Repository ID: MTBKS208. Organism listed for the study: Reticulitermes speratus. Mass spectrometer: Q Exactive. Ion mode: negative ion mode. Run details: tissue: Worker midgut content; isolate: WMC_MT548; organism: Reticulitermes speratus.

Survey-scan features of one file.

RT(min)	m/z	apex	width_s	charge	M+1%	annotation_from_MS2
33.46	958.5301	1.3e5	13	1	40
33.46	964.5478	8.6e4	16	1	53
33.46	768.5528	6.2e4	13	-	-
33.46	886.5311	5.5e4	14	-	-
33.46	902.5058	4.8e4	13	-	-
33.49	352.8528	2.9e5	9	-	-
33.49	366.9045	9.3e4	9	-	-
33.49	420.8402	8.3e4	18	-	-
33.49	645.5325	8.3e4	22	1	62
33.49	996.4967	6.7e4	15	-	-
33.49	225.8965	6.4e4	9	-	-
33.49	233.9299	5.5e4	20	-	-
33.49	854.5857	5.3e4	26	1	71
33.49	974.5054	5.0e4	18	1	56
33.53	703.5381	1.4e5	16	1	40
33.53	810.5269	1.2e5	27	-	-
33.61	791.5620	8.7e4	16	1	34
33.65	714.5062	1.8e6	14	1	45
33.65	782.4934	2.1e5	12	1	44
33.65	798.4674	1.4e5	16	1	36
33.65	849.5478	9.5e4	12	1	37
33.65	811.5297	8.0e4	23	1	34
33.73	773.5796	1.1e6	23	1	42
33.73	702.5064	3.4e5	16	1	45
33.73	598.5035	2.4e5	9	1	43
33.73	841.5660	1.2e5	14	1	43
33.73	857.5409	9.5e4	21	1	55
33.73	588.4746	5.4e4	9	-	-
33.73	552.4978	4.8e4	9	-	-
33.77	764.5216	7.4e5	14	1	52
33.77	618.4851	7.5e4	12	-	-
33.77	832.5088	7.4e4	14	1	50
33.77	848.4823	6.7e4	12	1	39
33.88	875.5636	4.8e4	19	-	-
33.92	816.5736	2.3e5	21	1	41
33.92	703.5375	2.2e5	12	1	34
33.92	876.4954	1.6e5	16	1	41
33.92	938.4664	7.2e4	14	-	-
33.92	754.5377	6.3e4	12	-	-
33.92	391.0307	5.5e4	170	-	-
33.92	960.4571	5.0e4	14	-	-
33.96	798.4807	1.0e5	14	1	39
33.96	954.4404	7.9e4	14	-	-
33.96	908.4436	7.5e4	23	1	54
34.00	740.5213	1.3e7	14	1	47	PE 36:3, C41H76NO8P [M-H]-
34.00	808.5091	1.1e6	14	1	51
34.00	824.4827	8.0e5	14	1	46
34.00	870.4787	2.2e5	16	1	46
34.00	892.4698	1.9e5	18	1	44
34.00	838.4959	1.8e5	14	1	37
34.00	886.4525	1.4e5	12	1	38
34.00	840.4462	1.2e5	14	1	46
34.00	885.4532	9.8e4	14	-	-
34.00	803.5170	8.5e4	12	1	54
34.00	424.9855	5.1e4	176	-	-
34.00	902.4964	5.1e4	20	1	57
34.00	874.5010	4.5e4	16	-	-
34.03	580.4930	4.3e5	11	1	38
34.03	766.5374	1.0e5	9	1	37
34.03	814.4541	9.5e4	14	1	41
34.03	570.4640	7.5e4	16	1	38
34.03	854.5033	7.1e4	16	-	-
34.03	931.4495	7.1e4	16	1	40
34.03	597.4831	5.6e4	9	-	-
34.03	882.4407	4.9e4	14	1	52
34.07	887.5641	1.4e5	13	1	44
34.11	687.5433	2.6e5	21	1	36
34.18	348.8951	4.6e4	34	-	-
34.18	332.9214	4.6e4	41	-	-
34.21	737.5200	6.6e4	23	1	56
34.25	669.5327	5.8e5	26	1	41
34.25	753.4938	4.8e4	13	1	36
34.28	770.5773	8.1e4	13	1	50
34.39	847.5687	8.3e5	12	1	50
34.39	915.5561	8.3e4	11	1	29
34.42	778.5587	1.9e5	19	1	46
34.46	728.5223	2.3e5	17	1	39
34.49	280.9080	4.7e4	39	-	-
34.52	612.5195	1.4e5	15	1	34
34.64	775.5953	4.4e5	13	1	51
34.64	690.5059	1.0e5	13	-	-
34.64	843.5826	5.2e4	12	-	-
34.64	717.5534	4.8e4	13	1	35
34.68	863.5639	7.6e5	11	1	55	PI 36:1, C45H85O13P [M-H]-
34.68	744.5545	7.6e4	9	-	-
34.68	995.5012	5.5e4	13	1	96
34.68	931.5519	4.9e4	9	-	-
34.72	804.5738	9.3e6	11	1	48
34.72	872.5610	9.7e5	11	1	42
34.72	888.5349	6.6e5	13	1	48
34.72	341.0484	4.4e5	1679	-	-
34.72	794.5453	3.1e5	16	1	48
34.72	956.5213	1.9e5	16	1	37
34.72	940.5484	1.6e5	11	1	44
34.72	848.6014	1.5e5	9	1	22
34.72	856.5426	1.4e5	16	1	34
34.72	934.5315	1.4e5	11	1	54
34.72	972.4964	1.2e5	9	1	35
34.72	950.5063	9.9e4	9	-	-
34.72	1009.5538	9.3e4	9	-	-
34.72	878.5080	6.6e4	11	-	-
34.72	932.5576	6.3e4	13	-	-
34.72	581.3710	6.0e4	13	-	-
34.72	918.5530	5.7e4	9	1	50
34.72	1040.4852	5.5e4	13	-	-
34.72	966.5476	5.5e4	11	-	-
34.72	1002.5168	5.4e4	9	1	67
34.72	770.5328	5.4e4	34	-	-
34.72	924.5276	4.7e4	13	-	-
34.72	876.5037	4.7e4	13	1	73
34.82	787.5951	1.1e5	16	1	49
34.82	625.5506	8.1e4	11	-	-
34.82	814.5943	6.8e4	18	1	51
34.82	701.5583	6.4e4	20	-	-
34.86	716.5219	6.4e5	11	1	36
34.86	766.5368	8.1e4	14	1	48
34.86	748.5271	8.0e4	11	1	56
34.94	690.5061	1.3e5	13	1	43
34.94	817.6054	7.7e4	11	1	44
34.97	582.5087	3.6e5	13	1	37
35.01	830.5887	1.4e7	13	1	51	PC 36:2, C44H84NO8P [M+HCOO]-
35.01	770.5677	9.2e4	13	1	53
35.01	976.5219	9.1e4	11	1	59
35.01	975.5230	7.5e4	13	-	-
35.01	1035.5656	6.8e4	24	1	69
35.01	944.5673	5.8e4	19	1	73
35.01	992.5632	5.6e4	19	-	-
35.01	964.5677	4.8e4	18	1	57
35.04	898.5762	1.1e6	15	1	54
35.04	914.5500	9.4e5	15	1	47
35.04	820.5607	3.9e5	15	1	39
35.04	982.5378	2.3e5	19	1	48
35.04	960.5461	2.2e5	15	1	59
35.04	882.5571	1.7e5	19	1	51
35.04	847.5792	1.7e5	22	1	49
35.04	966.5638	1.2e5	21	1	69
35.04	874.6150	1.1e5	15	1	78
35.04	902.5181	8.3e4	13	1	60
35.04	1616.1736	7.9e4	15	1	117
35.04	1021.5155	7.6e4	15	1	61
35.04	1028.5332	7.5e4	13	-	-
35.04	998.5119	6.6e4	15	-	-
35.08	671.5480	3.6e5	28	1	49
35.08	792.5744	9.9e4	15	1	41
35.12	724.5267	1.9e5	13	1	47
35.12	750.5426	1.4e5	13	1	47
35.12	594.5084	7.0e4	11	-	-
35.19	788.5423	1.2e6	36	1	46
35.19	784.5090	8.1e5	15	1	42
35.19	800.4827	6.3e5	15	1	45
35.19	868.4702	1.6e5	15	-	-
35.19	854.5894	1.2e5	11	1	64
35.19	852.4959	1.2e5	12	-	-
35.19	772.5476	9.5e4	26	1	47
35.19	816.4460	8.1e4	12	-	-
35.19	861.4509	6.6e4	13	-	-
35.19	830.5055	5.0e4	26	-	-
35.19	930.4383	5.0e4	11	-	-
35.19	730.5370	4.8e4	13	-	-
35.19	391.0303	4.6e4	17	-	-
35.22	716.5215	8.5e6	15	1	45
35.22	846.4781	1.5e5	15	1	45
35.22	814.4971	1.0e5	11	1	42
35.22	774.4797	7.1e4	11	1	39
35.30	889.5805	8.2e4	10	1	45
35.30	683.5478	6.8e4	15	-	-
35.30	869.4748	6.8e4	12	-	-
35.30	862.4520	6.3e4	12	-	-
35.30	789.6095	5.0e4	28	-	-
35.33	818.5896	8.7e5	11	1	53
35.33	726.5423	3.2e5	9	1	43
35.33	624.5191	1.4e5	11	1	45
35.33	886.5765	9.3e4	9	1	53
35.33	902.5521	7.4e4	9	-	-
35.33	844.6049	6.9e4	9	-	-
35.33	366.9044	6.5e4	11	-	-
35.33	326.9042	5.3e4	11	-	-
35.33	436.8139	4.8e4	11	-	-
35.37	242.9430	1.1e5	24	-	-
35.45	713.5581	9.3e4	19	-	-
35.45	756.5515	8.3e4	14	-	-
35.49	933.4638	2.7e5	12	1	52
35.49	518.2350	2.2e5	12	-	-
35.49	323.9962	1.5e5	77	-	-
35.49	947.5148	9.9e4	10	-	-
35.49	940.4821	7.5e4	16	-	-
35.49	1017.4253	5.0e4	16	-	-
35.53	742.5362	4.0e7	11	1	49
35.53	810.5243	2.2e6	16	1	47
35.53	826.4979	1.5e6	16	1	49
35.53	872.4946	3.5e5	16	1	50
35.53	1486.0776	3.1e5	10	1	98
35.53	888.4678	2.5e5	14	1	57
35.53	840.5103	2.2e5	16	1	54
35.53	805.5333	1.8e5	14	1	46
35.53	887.4672	1.8e5	14	-	-
35.53	929.4714	1.2e5	21	1	58
35.53	910.4600	1.0e5	19	1	55
35.53	856.5193	9.4e4	16	1	66
35.53	876.5186	8.9e4	14	-	-
